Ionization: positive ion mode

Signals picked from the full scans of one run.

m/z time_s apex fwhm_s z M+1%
579.572 970 4.7e1 11 - -
141.989 970 3.9e1 9 - -
625.654 970 3.2e1 6 - -
535.503 970 2.7e1 5 - -
424.366 970 1.2e1 5 - -
636.643 970 4.9e1 4 - -
563.547 970 3.5e1 8 - -
659.631 970 3.0e1 8 - -
601.545 970 2.6e1 9 - -
284.917 970 2.1e1 14 - -
700.674 971 3.3e1 5 - -
639.669 971 2.8e1 6 - -
547.503 971 2.7e1 10 - -
357.273 971 2.6e1 10 - -
561.521 971 2.6e1 8 - -
555.575 971 2.2e1 8 - -
505.453 971 1.8e1 5 - -
487.378 971 1.7e1 7 - -
928.247 971 1.4e1 4 - -
550.534 971 5.2e1 7 - -
676.676 971 4.5e1 4 - -
638.665 971 4.0e1 6 - -
546.520 971 3.4e1 6 - -
537.525 971 3.2e1 6 - -
570.612 971 2.7e1 7 - -
573.515 971 2.6e1 4 - -
498.513 971 2.5e1 4 - -
558.517 971 2.1e1 6 - -
671.620 971 2.1e1 4 - -
424.386 971 2.0e1 5 - -
484.502 971 1.9e1 4 - -
519.450 971 1.6e1 4 - -
745.726 971 1.5e1 4 - -
250.180 971 1.3e1 5 - -
688.674 972 4.5e1 3 - -
630.590 972 4.4e1 4 - -
577.550 972 3.4e1 3 - -
628.594 972 3.1e1 4 - -
643.602 972 2.9e1 12 - -
657.626 972 2.5e1 4 - -
677.692 972 2.4e1 3 - -
217.113 972 2.4e1 15 - -
484.399 972 1.7e1 6 - -
497.490 972 1.6e1 7 - -
273.175 972 1.4e1 4 - -
597.627 972 3.3e1 3 - -
589.560 972 2.7e1 4 - -
506.481 972 2.4e1 5 - -
429.323 972 2.3e1 4 - -
556.590 972 2.0e1 3 - -
470.470 972 1.5e1 11 - -
685.440 972 1.3e1 7 - -
142.998 972 1.2e1 5 - -
524.523 973 4.2e1 7 - -
712.657 973 2.6e1 4 - -
626.670 973 2.5e1 4 - -
525.537 973 2.3e1 3 - -
663.475 973 2.1e1 4 - -
575.423 973 1.6e1 4 - -
519.474 973 1.5e1 5 - -
693.735 973 1.3e1 6 - -
492.452 973 1.2e1 4 - -
648.642 973 5.2e1 5 - -
664.668 973 4.1e1 6 - -
574.541 973 3.9e1 19 - -
631.600 973 3.9e1 41 - -
611.623 973 2.6e1 5 - -
641.589 973 2.3e1 7 - -
528.554 973 1.9e1 4 - -
486.516 973 1.1e1 7 - -
540.549 974 5.1e1 4 - -
614.560 974 3.5e1 6 - -
673.652 974 2.3e1 8 - -
483.472 974 1.0e1 7 - -
596.617 974 4.6e1 3 - -
591.572 974 4.1e1 19 - -
702.696 974 3.8e1 9 - -
105.958 974 1.9e1 5 - -
250.189 974 1.6e1 10 - -
679.695 975 2.7e1 6 - -
547.516 975 2.0e1 4 - -
545.481 975 2.0e1 8 - -
341.272 975 2.0e1 9 - -
186.984 975 2.0e1 6 - -
223.992 975 1.9e1 10 - -
611.512 975 1.4e1 4 - -
101.510 975 1.0e1 4 - -
619.597 975 4.0e1 14 - -
537.532 975 3.1e1 3 - -
510.503 975 2.7e1 3 - -
111.523 975 2.3e1 12 - -
734.738 975 1.9e1 6 - -
553.555 976 4.2e1 11 - -
563.539 976 3.9e1 13 - -
597.620 976 2.8e1 7 - -
601.555 976 2.6e1 4 - -
335.289 976 1.4e1 5 - -
527.429 976 1.3e1 3 - -
453.800 976 1.1e1 5 - -
616.585 976 5.1e1 10 - -
576.559 976 5.0e1 14 - -
522.510 976 3.3e1 13 - -
496.499 976 3.0e1 7 - -
521.487 976 2.2e1 4 - -
112.094 976 1.9e1 5 - -
497.483 976 1.3e1 4 - -
147.934 976 1.2e1 4 - -
674.659 977 4.6e1 6 - -
676.673 977 4.0e1 14 - -
574.536 977 3.5e1 4 - -
534.502 977 3.3e1 4 - -
670.647 977 2.4e1 5 - -
112.088 977 1.8e1 7 - -
690.692 977 4.1e1 10 - -
587.519 977 3.0e1 6 - -
629.584 977 3.0e1 8 - -
141.000 977 2.9e1 14 - -
684.638 977 2.7e1 3 - -
572.530 977 2.6e1 4 - -
665.680 977 2.5e1 8 - -
705.530 977 2.0e1 4 - -
384.357 977 1.7e1 3 - -
593.587 978 4.9e1 6 - -
520.487 978 2.2e1 3 - -
735.708 978 1.5e1 4 - -
662.665 978 5.0e1 10 - -
562.535 978 4.8e1 7 - -
336.333 978 2.0e1 3 - -
415.312 978 2.0e1 5 - -
170.103 978 1.4e1 6 - -
548.521 979 4.2e1 11 - -
652.667 979 3.9e1 3 - -
647.627 979 3.6e1 6 - -
606.298 979 3.5e1 5 - -
672.647 979 3.2e1 5 - -
586.538 979 2.2e1 7 - -
273.173 979 1.8e1 8 - -
668.719 979 1.4e1 3 - -
658.629 979 4.5e1 5 - -
546.508 979 3.5e1 15 - -
631.586 979 3.4e1 4 - -
575.538 979 3.1e1 12 - -
601.548 979 3.0e1 4 - -
700.679 979 2.2e1 4 - -
641.572 979 2.1e1 5 - -
734.768 979 1.4e1 5 - -
493.453 979 1.2e1 7 - -
410.355 979 1.2e1 6 - -
577.550 980 3.7e1 4 - -
551.528 980 3.2e1 9 - -
541.554 980 1.7e1 5 - -
495.478 980 1.5e1 7 - -
497.495 980 1.0e1 3 - -
513.417 980 1.0e1 3 - -
628.592 980 3.5e1 5 - -
702.686 980 2.8e1 4 - -
643.590 980 2.8e1 2 - -
243.890 980 2.7e1 7 - -
742.711 980 2.1e1 7 - -
640.584 980 2.0e1 4 - -
626.667 980 1.6e1 5 - -
607.588 981 4.1e1 3 - -
536.520 981 3.8e1 4 - -
657.621 981 2.9e1 3 - -
547.513 981 2.6e1 5 - -
707.506 981 1.6e1 7 - -
380.342 981 1.3e1 3 - -
149.030 981 1.3e1 10 - -
630.602 981 4.6e1 9 - -
540.556 981 4.4e1 16 - -
670.632 981 3.6e1 4 - -
524.521 981 3.6e1 4 - -
614.573 981 2.9e1 7 - -
521.482 981 2.1e1 4 - -
443.345 981 1.9e1 6 - -
744.741 981 1.2e1 4 - -
633.608 982 4.1e1 5 - -
605.586 982 4.0e1 4 - -
139.994 982 3.7e1 14 - -
678.703 982 3.7e1 15 - -
549.522 982 2.9e1 9 - -
710.666 982 2.6e1 6 - -
561.518 982 2.5e1 4 - -
508.490 982 2.4e1 14 - -
587.549 982 2.2e1 5 - -
513.520 982 1.2e1 4 - -
621.619 982 4.6e1 8 - -
602.568 982 4.5e1 11 - -
650.667 982 4.3e1 5 - -
600.550 982 4.2e1 20 - -
652.679 982 4.1e1 4 - -
102.085 982 2.4e1 7 - -
487.368 982 2.1e1 8 - -
484.486 982 1.8e1 6 - -
876.687 982 1.7e1 4 - -
528.559 982 1.4e1 3 - -
645.614 983 4.4e1 7 - -
635.624 983 4.2e1 4 - -
526.540 983 3.9e1 12 - -
574.543 983 3.8e1 5 - -
